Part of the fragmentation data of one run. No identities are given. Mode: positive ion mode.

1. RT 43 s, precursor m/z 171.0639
mz	norm. int.
81.0325	17
84.9587	57
99.0435	24
105.0042	14
107.0836	13
116.0775	15
125.0322	16
126.0562	35
128.0256	17
135.9741	16
148.9793	16
153.0942	17
167.0590	25
171.0665	100

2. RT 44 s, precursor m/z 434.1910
mz	norm. int.
112.1152	4
118.0881	6
127.0870	12
151.0921	3
153.1010	3
159.0560	5
169.0981	8
201.0716	9
220.1416	3
235.0584	6
259.0530	3
310.0197	2
416.1860	3
434.1913	100

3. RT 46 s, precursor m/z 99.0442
mz	norm. int.
81.0324	5
99.0456	100

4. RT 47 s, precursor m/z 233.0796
mz	norm. int.
84.9592	95
86.0227	17
86.0963	23
113.9661	17
120.0251	16
159.0415	25
162.9710	35
174.0755	21
177.0457	32
179.0704	23
183.0199	19
186.0269	21
205.0391	29
233.0789	100

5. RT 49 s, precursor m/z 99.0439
mz	norm. int.
85.0221	3
99.0439	100

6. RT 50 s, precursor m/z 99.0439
mz	norm. int.
81.0348	13
99.0440	100

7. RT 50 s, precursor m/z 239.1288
mz	norm. int.
84.0819	22
95.0446	20
105.0344	58
112.0412	45
122.0623	26
150.0568	44
163.0765	100
164.1249	26
167.0483	37
179.0766	24
179.9905	24
182.0054	39
182.0871	21
194.0832	33

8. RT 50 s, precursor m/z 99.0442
mz	norm. int.
91.2935	10
99.0441	100

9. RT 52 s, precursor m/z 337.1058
mz	norm. int.
101.0309	5
110.0250	6
114.0492	6
121.0617	5
173.0053	8
191.0376	5
205.0443	8
219.0535	5
221.1203	6
233.9787	5
247.0485	6
266.1010	6
289.1364	5
337.1047	100

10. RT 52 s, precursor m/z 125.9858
mz	norm. int.
76.0209	10
82.0574	9
84.9597	100
88.0243	10
88.9321	10
89.9400	8
93.9568	9
96.0094	15
96.0314	10
102.9701	16
103.0551	10
105.0687	10
107.9460	8
109.0300	17

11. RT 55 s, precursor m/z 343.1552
mz	norm. int.
99.0931	11
105.0331	56
120.0791	17
121.9411	9
128.9196	10
145.0684	9
160.9920	11
163.0756	100
164.0791	15
200.1232	9
212.0495	9
239.1774	9
248.0423	10
291.0500	9

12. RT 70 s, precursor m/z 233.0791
mz	norm. int.
84.9593	75
86.0977	21
132.1022	31
162.9694	100
163.0339	34
164.0347	22
170.7946	21
181.0400	36
183.1152	24
192.9869	26
207.0541	24
208.9729	34
212.0005	21
233.0814	72

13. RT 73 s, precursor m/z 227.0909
mz	norm. int.
100.0749	19
105.0337	32
109.1028	19
111.0119	10
120.0820	14
149.0609	100
150.0637	12
164.0020	11
166.0203	11
167.0734	45
177.0549	20
180.0913	9
185.9850	10
207.0525	10

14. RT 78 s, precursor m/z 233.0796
mz	norm. int.
84.9589	39
97.0661	17
102.9699	23
133.1115	14
135.0040	17
157.9913	18
162.9704	26
180.9805	16
189.0074	18
190.9589	17
211.0170	22
223.0543	26
225.1489	14
233.0794	100

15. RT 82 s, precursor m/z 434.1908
mz	norm. int.
107.9947	2
112.0377	3
116.0192	2
127.0867	9
128.0893	2
153.1040	2
169.0983	14
201.0695	5
323.1712	2
334.0811	2
337.1079	13
392.1743	3
416.1781	7
434.1902	100

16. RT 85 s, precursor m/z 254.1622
mz	norm. int.
84.0397	7
84.0801	7
88.9550	7
98.0597	11
125.0729	28
137.0450	16
138.0470	7
153.0685	7
163.0747	15
166.1234	7
167.1158	13
194.1291	10
195.1143	100
254.1638	69

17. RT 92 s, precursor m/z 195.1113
mz	norm. int.
88.9552	27
89.0547	16
94.0364	23
98.9940	16
120.9968	15
131.0044	17
138.0653	13
152.9975	18
154.0977	13
157.9981	19
159.0657	16
170.9444	14
192.8935	20
195.1092	100

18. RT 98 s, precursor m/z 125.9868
mz	norm. int.
79.0481	10
81.0671	7
83.0490	9
84.9598	100
88.9294	10
95.0595	8
96.0351	8
101.0338	11
108.9857	14
110.9739	5
111.0195	8

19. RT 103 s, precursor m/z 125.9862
mz	norm. int.
84.9591	100
86.9644	11
99.0401	8
108.0502	8
109.0231	6
110.0237	8
119.0033	6

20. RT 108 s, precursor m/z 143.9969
mz	norm. int.
84.9592	100
85.0275	17
85.9615	8
86.0957	26
98.0721	9
100.1110	7
101.0457	5
101.0620	10
112.1096	8
114.0459	8
115.9608	9
122.0156	10
127.0404	8
143.9987	13

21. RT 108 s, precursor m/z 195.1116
mz	norm. int.
84.9650	11
106.9907	10
119.0869	9
121.0317	9
123.1078	11
125.0540	10
135.0432	14
148.9767	9
151.1203	15
165.0060	9
166.9921	16
167.1126	11
168.0292	10
195.1133	100

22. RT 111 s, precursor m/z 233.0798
mz	norm. int.
84.9600	22
100.9673	12
123.0111	13
124.9920	12
125.9861	26
128.9882	29
130.9245	12
130.9997	19
144.9609	21
162.9692	24
180.9757	14
193.0082	13
209.0631	18
233.0801	100

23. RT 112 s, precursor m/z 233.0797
mz	norm. int.
84.9597	22
100.9661	6
143.9958	6
144.9574	17
145.0230	9
162.9693	28
165.0038	6
181.0429	14
193.0033	10
205.0364	8
211.0180	8
214.1123	7
215.0920	10
233.0808	100

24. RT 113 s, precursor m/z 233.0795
mz	norm. int.
84.9582	10
100.0744	8
105.0349	11
113.9621	6
125.9837	11
144.9581	8
145.0170	7
146.9975	8
148.9536	7
157.9876	7
162.9637	8
163.0254	8
208.9804	10
233.0797	100

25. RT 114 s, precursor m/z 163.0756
mz	norm. int.
77.0381	15
84.9599	100
99.0836	6
102.9702	14
105.0335	56
109.0008	6
118.0680	7
126.9885	6
127.0811	20
134.0600	6
141.0266	8
145.0159	13
152.0624	6
163.0780	52

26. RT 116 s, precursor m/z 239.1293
mz	norm. int.
85.0317	16
105.0341	100
119.0351	18
129.0343	21
134.9925	15
137.0983	17
160.1129	16
163.0784	84
184.9700	16
197.1460	16
204.0450	16
210.0354	21
211.0143	17
239.1293	16

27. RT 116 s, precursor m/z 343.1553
mz	norm. int.
99.0928	12
105.0358	45
120.0796	13
125.9639	11
127.1130	9
163.0496	9
163.0751	100
165.0539	9
173.1755	9
198.9920	10
208.1281	9
236.0187	10
245.0810	11
251.0997	10

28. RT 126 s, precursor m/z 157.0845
mz	norm. int.
84.0137	19
86.0948	18
87.9422	17
95.0483	19
100.0896	22
111.9664	17
112.0278	16
113.0718	17
121.0315	30
127.0398	17
139.1162	17
140.0737	20
141.0936	16
157.0860	100

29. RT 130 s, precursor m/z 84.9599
mz	norm. int.
84.0806	13
84.9591	100
85.0651	15

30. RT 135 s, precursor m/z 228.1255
mz	norm. int.
105.0329	30
112.1113	8
112.9899	7
114.0913	9
125.0968	8
126.0550	5
141.9609	13
149.0603	100
150.0643	15
159.9701	7
171.1485	9
202.0219	8
206.0173	7
211.1010	9

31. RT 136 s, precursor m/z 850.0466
mz	norm. int.
208.9655	9
212.9159	15
245.9352	10
246.9193	11
319.9284	9
339.9437	11
563.9702	10
635.9774	12
665.0002	9
675.9846	24
718.0428	9
808.0004	100
809.0137	27
810.0061	9

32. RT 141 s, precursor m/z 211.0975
mz	norm. int.
86.0959	10
95.0508	6
98.0624	5
99.0009	8
101.9919	6
105.0336	91
106.0359	11
126.0311	5
126.9984	6
149.0612	100
150.0636	10
191.9551	6
197.9214	7
209.0259	6

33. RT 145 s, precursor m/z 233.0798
mz	norm. int.
84.0810	21
84.9570	24
100.0747	29
109.0590	21
109.0887	14
126.0452	25
144.0045	16
146.9928	15
160.1265	16
162.9710	22
208.9757	16
209.1179	16
211.1287	15
233.0807	100

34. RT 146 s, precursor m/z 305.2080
mz	norm. int.
84.0827	19
86.0952	15
145.1271	5
157.1329	12
160.0986	7
164.1062	20
174.1609	34
223.1452	6
251.1778	100
252.1787	14
269.1855	10
276.0747	5
286.2176	9
305.2047	19

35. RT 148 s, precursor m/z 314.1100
mz	norm. int.
84.0787	2
105.0332	9
116.0683	2
140.0567	12
145.1329	3
149.0600	28
150.0637	4
168.0530	100
169.0558	7
227.1809	2
312.1971	2

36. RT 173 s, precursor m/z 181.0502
mz	norm. int.
82.0420	4
86.0944	5
93.0347	3
95.0871	3
110.0359	5
123.0050	6
123.0730	3
125.0592	4
136.0745	4
138.0278	3
142.0264	4
153.0540	4
165.0928	3
181.0503	100

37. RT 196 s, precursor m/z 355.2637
mz	norm. int.
93.0690	21
105.0705	38
125.0971	23
133.1038	18
135.0869	17
153.0909	23
159.1153	16
166.0854	17
175.1193	25
180.1048	17
225.1179	18
353.1974	17
353.2522	38
355.2639	100

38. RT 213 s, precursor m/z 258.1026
mz	norm. int.
85.0287	8
105.0335	89
106.0369	27
117.0929	14
160.9912	24
163.0769	100
164.0796	76
179.0022	18
191.0609	8
197.0125	26
197.0823	7
206.0872	5
215.0236	36
258.1033	11

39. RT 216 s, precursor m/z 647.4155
mz	norm. int.
105.0340	17
117.0911	20
123.0448	2
163.0761	100
164.0793	13
239.1300	41
240.1328	7

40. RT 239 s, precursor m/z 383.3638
mz	norm. int.
86.0958	40
87.0983	4
91.0536	6
105.0715	5
147.1171	5
214.1544	4
233.1582	4
301.1559	4
348.3250	4
365.3560	88
366.3547	22
367.3575	4
381.1912	4
383.3643	100

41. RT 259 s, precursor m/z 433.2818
mz	norm. int.
95.0849	5
107.0837	4
110.0364	3
117.0708	4
119.0385	5
121.1015	3
137.0458	100
138.0480	8
165.0902	4
173.1326	5
279.2293	4
415.2695	17
416.2752	5
433.2815	43

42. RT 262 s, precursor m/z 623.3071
mz	norm. int.
81.0707	5
95.0860	5
149.0576	4
171.1022	6
209.0788	7
211.0978	4
225.1050	6
227.9304	7
289.9439	8
331.9645	4
335.2229	9
435.1982	6
540.0160	4
623.3017	100

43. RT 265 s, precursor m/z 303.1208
mz	norm. int.
86.0965	9
91.0568	11
97.0303	11
124.0790	8
132.0281	17
137.0561	8
159.1196	8
184.1171	10
242.1534	8
259.0106	8
264.1710	8
292.2285	8
293.1180	10
303.1209	100

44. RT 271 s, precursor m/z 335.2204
mz	norm. int.
149.0607	6
150.0663	8
151.0701	3
165.0578	3
179.1091	3
203.1426	4
205.0588	3
211.0728	3
217.1262	4
223.0597	3
237.2053	4
317.2107	3
333.2150	4
335.2223	100

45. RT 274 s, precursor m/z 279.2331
mz	norm. int.
79.0521	24
81.0702	39
82.0734	17
93.0694	30
95.0842	30
107.0870	16
123.1165	20
137.1331	31
139.1100	21
149.1315	43
252.1405	16
261.1479	34
262.1952	17
279.2345	100

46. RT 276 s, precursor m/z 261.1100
mz	norm. int.
83.0843	6
84.9601	4
95.0843	5
98.0705	5
110.1065	5
143.1029	5
145.1031	4
159.1160	4
173.0508	5
179.0244	5
197.0421	4
225.2222	5
233.1131	5
261.1087	100

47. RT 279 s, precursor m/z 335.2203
mz	norm. int.
81.0686	8
84.0825	12
105.0708	15
109.0383	6
149.0619	26
150.0630	28
177.0778	7
263.1197	6
277.2159	7
288.1254	8
317.1764	7
317.2070	6
333.2094	10
335.2203	100

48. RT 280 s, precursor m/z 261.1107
mz	norm. int.
97.0999	7
100.0752	6
109.0675	7
121.1037	8
122.0584	7
135.0805	7
167.1097	10
190.1136	8
201.1818	16
209.1574	8
218.1431	9
246.1961	7
252.1681	7
261.1130	100

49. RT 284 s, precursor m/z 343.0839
mz	norm. int.
77.0381	3
105.0334	100
106.0366	11
149.0604	61
150.0637	8
153.9931	3
212.9828	4
238.9999	4
265.0111	5
267.0176	7
283.0276	29
284.0326	5
285.0279	9
287.0283	3

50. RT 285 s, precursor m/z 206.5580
mz	norm. int.
77.0378	11
91.0551	5
95.0495	8
104.9897	4
105.0332	100
106.0374	16
150.1289	4
160.9919	5
161.9940	4
163.1182	4
178.9988	10
195.0480	5
197.0136	29
204.0532	7

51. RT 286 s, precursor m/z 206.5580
mz	norm. int.
95.0452	7
105.0341	100
106.0366	21
123.0788	5
133.0556	5
148.1126	8
156.0904	6
160.9913	6
176.9601	5
190.1032	8
195.0514	12
197.0185	20
198.0167	9
200.9841	6

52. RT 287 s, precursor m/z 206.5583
mz	norm. int.
76.9555	5
81.0320	5
105.0334	100
106.0674	5
125.9880	4
147.1202	7
160.9964	8
171.1241	6
172.9915	4
196.0958	9
197.0143	7
197.1005	4
198.1000	5
202.0184	4

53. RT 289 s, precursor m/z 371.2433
mz	norm. int.
81.0690	14
85.0317	17
97.1025	35
125.0959	27
127.1129	79
149.0612	71
155.0464	14
171.1046	23
189.1120	100
227.1277	18
245.1418	14
313.2343	18
362.6659	15
371.2466	93

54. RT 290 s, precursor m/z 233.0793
mz	norm. int.
89.0606	9
138.0482	9
147.0789	8
148.0871	10
152.0681	9
162.9687	9
163.9635	8
175.1360	9
176.9682	9
177.0170	10
197.0106	10
205.0424	9
227.0630	8
233.0821	100

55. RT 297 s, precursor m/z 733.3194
mz	norm. int.
106.0719	9
135.1191	10
142.0735	9
157.1013	32
161.0910	10
221.1201	7
227.1269	13
295.1355	8
315.1322	9
493.2355	21
553.2634	20
590.3503	8
731.4562	12
733.3195	100

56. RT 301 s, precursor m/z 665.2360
mz	norm. int.
99.0793	3
123.1159	4
149.0577	3
165.0911	3
167.1183	4
209.1429	3
227.1096	3
235.1383	3
252.1235	3
337.1033	54
338.1094	13
351.1215	100
352.1293	19
353.1332	3

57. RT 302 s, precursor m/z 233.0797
mz	norm. int.
101.0201	21
105.0328	20
119.0536	13
137.0905	9
144.0625	10
146.0945	11
151.0650	13
151.0897	12
163.1101	9
165.0879	18
193.0813	12
203.0996	11
206.1062	9
233.0818	100

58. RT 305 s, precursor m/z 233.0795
mz	norm. int.
101.0235	6
146.9982	8
156.1124	7
157.0913	13
176.1520	9
180.0233	11
188.0767	10
211.0889	12
213.7832	6
215.0213	11
215.1412	8
215.1779	9
217.1627	10
233.0830	100

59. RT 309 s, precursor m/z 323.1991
mz	norm. int.
109.0044	13
136.9996	100
155.0109	19
193.0607	4
211.0425	3
211.0753	30
267.1366	8
307.2709	3
323.1967	5

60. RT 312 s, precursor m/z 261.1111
mz	norm. int.
83.0837	9
91.0535	7
95.0836	11
101.0594	16
107.0738	7
149.0661	11
156.9762	8
183.1831	19
190.0675	7
193.9849	8
205.1186	7
221.1097	7
245.1916	8
261.1130	100

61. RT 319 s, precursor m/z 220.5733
mz	norm. int.
77.0396	11
85.9368	9
95.0510	11
105.0343	100
105.0710	15
106.0357	15
123.1185	10
132.9745	9
164.9920	11
165.9947	12
179.0011	20
179.9688	13
197.0147	31
215.0235	30

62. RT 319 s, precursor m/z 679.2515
mz	norm. int.
111.0801	2
121.1004	3
163.0744	3
335.2213	3
337.1062	100
338.1104	16
339.1040	2
365.1379	55
366.1419	13

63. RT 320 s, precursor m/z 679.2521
mz	norm. int.
335.2209	3
337.1063	100
338.1077	14
365.1374	61
366.1433	13
676.4090	2
677.3478	3
677.4080	3

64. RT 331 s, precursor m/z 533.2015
mz	norm. int.
89.0587	5
105.0332	42
106.0371	5
160.9909	8
163.0760	25
179.0025	8
197.0135	10
215.0258	7
301.1104	26
362.1289	100
363.1335	12
399.1155	5
503.1393	14
504.1454	5

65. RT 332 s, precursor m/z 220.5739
mz	norm. int.
77.0378	13
93.0726	4
105.0340	100
106.0362	5
132.0901	3
132.9792	4
147.9823	5
160.9936	5
163.0763	12
177.0528	4
179.0027	19
197.0140	14
215.0274	13
217.0781	4

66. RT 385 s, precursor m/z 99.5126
mz	norm. int.
78.9979	23
82.0657	17
87.0022	16
88.0066	100
89.0039	13
97.0085	75
98.0037	20

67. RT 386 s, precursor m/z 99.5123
mz	norm. int.
77.9963	15
81.9393	7
83.9960	20
87.0062	12
88.0028	12
93.0029	15
96.0111	13
97.0089	100
98.0092	20

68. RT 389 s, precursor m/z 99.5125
mz	norm. int.
79.0014	8
79.9966	7
82.0616	7
88.0042	12
89.0017	9
97.0109	100

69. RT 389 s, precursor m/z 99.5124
mz	norm. int.
79.0022	30
88.0051	100
89.0002	7
97.0098	89
98.0075	31

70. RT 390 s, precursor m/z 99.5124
mz	norm. int.
78.9989	17
85.0229	10
87.0045	5
88.0041	40
88.9996	8
97.0096	100
98.0062	17

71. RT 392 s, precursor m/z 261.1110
mz	norm. int.
81.0693	21
97.0681	8
115.0558	10
147.1159	9
149.1302	11
162.1383	8
170.0855	9
173.9787	10
184.9700	7
231.1580	9
244.1175	8
251.9067	8
256.8908	13
261.1131	100

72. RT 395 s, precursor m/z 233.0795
mz	norm. int.
96.9361	10
131.9984	13
137.0947	13
151.9434	11
158.9375	9
190.0822	11
201.0836	13
233.0813	100

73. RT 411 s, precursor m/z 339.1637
mz	norm. int.
140.9857	17
143.0004	32
153.0207	18
165.0222	18
169.0127	24
170.9937	19
174.9895	29
182.9934	18
189.0073	28
191.0030	23
203.0195	20
337.1072	100
337.1682	52
339.1667	34

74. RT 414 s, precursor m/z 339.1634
mz	norm. int.
131.0000	5
140.9863	5
169.0128	5
170.9944	5
174.9899	6
185.0109	5
189.0051	8
191.0032	5
203.0232	8
225.0417	5
239.0583	7
337.1062	100
337.1691	19
339.1658	6

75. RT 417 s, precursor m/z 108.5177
mz	norm. int.
81.0738	14
87.0024	14
88.0053	11
89.9348	9
97.0105	100
98.0117	29

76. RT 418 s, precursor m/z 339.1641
mz	norm. int.
140.9866	13
142.9985	9
174.9907	10
185.0096	11
189.0063	28
203.0238	10
267.0893	45
268.0934	11
269.1038	25
271.0986	9
337.1064	100
337.1670	10
337.2722	35
339.1654	9

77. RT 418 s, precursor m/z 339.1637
mz	norm. int.
130.9980	6
140.9841	10
170.9970	6
176.9871	6
185.0123	11
189.0081	24
203.0231	8
267.0912	29
269.0884	18
269.1053	25
271.0995	10
337.1061	100
337.1680	14
337.2739	39

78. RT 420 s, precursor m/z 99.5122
mz	norm. int.
78.9982	3
79.9955	4
88.0042	41
89.0038	16
90.0881	2
97.0100	100
98.0067	10

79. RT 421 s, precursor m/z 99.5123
mz	norm. int.
78.9975	7
79.9991	11
83.9398	11
87.9979	9
97.0091	100
98.0069	7

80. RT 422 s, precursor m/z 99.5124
mz	norm. int.
76.9329	12
79.0017	20
85.0262	13
88.0038	56
89.0058	11
97.0077	100
98.0094	26

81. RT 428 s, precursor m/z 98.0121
mz	norm. int.
78.9987	38
83.9955	54
88.0053	100

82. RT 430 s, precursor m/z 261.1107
mz	norm. int.
85.0653	11
93.0710	12
117.9563	10
118.0832	9
152.9816	12
164.1025	7
167.0197	9
186.9850	11
200.8862	17
201.8618	10
210.9894	12
222.9738	9
238.8747	10
261.1122	100

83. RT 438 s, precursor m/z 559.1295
mz	norm. int.
83.0854	6
95.0886	6
123.0406	5
159.1185	5
207.1342	10
224.0589	8
225.0559	7
226.0437	7
287.0093	6
357.0728	7
358.0631	5
373.1005	12
538.2800	6
559.1352	100

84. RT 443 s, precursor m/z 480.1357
mz	norm. int.
133.9875	52
140.9886	100
151.0037	49
153.9935	75
185.9560	51
202.8772	53
248.0333	49
251.1284	54
294.9475	70
306.9469	50
451.0477	51
477.2957	97
477.3224	84
478.3323	62

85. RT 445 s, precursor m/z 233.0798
mz	norm. int.
101.0604	19
131.9406	14
133.9781	15
139.9688	11
155.0722	14
172.1192	8
191.0648	12
197.1473	14
202.1268	9
204.1184	10
215.8885	14
233.0802	100

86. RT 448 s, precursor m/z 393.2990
mz	norm. int.
97.0920	3
101.0683	4
115.9656	3
124.9978	10
145.1014	4
149.0262	3
184.0745	3
219.0838	3
249.1013	3
291.8214	3
295.2768	4
306.7801	3
367.1948	3
393.2975	100

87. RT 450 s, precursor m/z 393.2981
mz	norm. int.
126.9312	8
133.0900	8
133.1146	10
167.0376	7
175.0483	10
187.1522	10
189.0121	7
189.0957	8
207.0702	8
213.1836	7
305.2393	14
365.2324	10
391.1926	12
393.3013	100

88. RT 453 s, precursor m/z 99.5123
mz	norm. int.
78.9988	8
82.0375	3
83.9966	4
88.0029	56
89.0020	15
92.9486	3
97.0100	100
98.0069	12

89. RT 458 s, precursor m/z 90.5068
mz	norm. int.
79.0024	67
85.0149	48
88.0017	100
88.5024	54

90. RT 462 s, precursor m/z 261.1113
mz	norm. int.
83.0847	8
123.0837	8
129.0692	8
165.1349	8
165.9503	7
175.0819	12
183.0771	7
191.0066	10
211.8953	10
220.8868	6
238.8806	5
239.8988	11
256.8813	9
261.1103	100

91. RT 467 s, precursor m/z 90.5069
mz	norm. int.
88.0029	100

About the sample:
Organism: Homo sapiens
Acquired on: maXis
Clinical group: rotavirus vaccine responder
Material: stool
Extract: 90% ethanol
Cesarean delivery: No
Treatment: antibiotic use: Never
Study: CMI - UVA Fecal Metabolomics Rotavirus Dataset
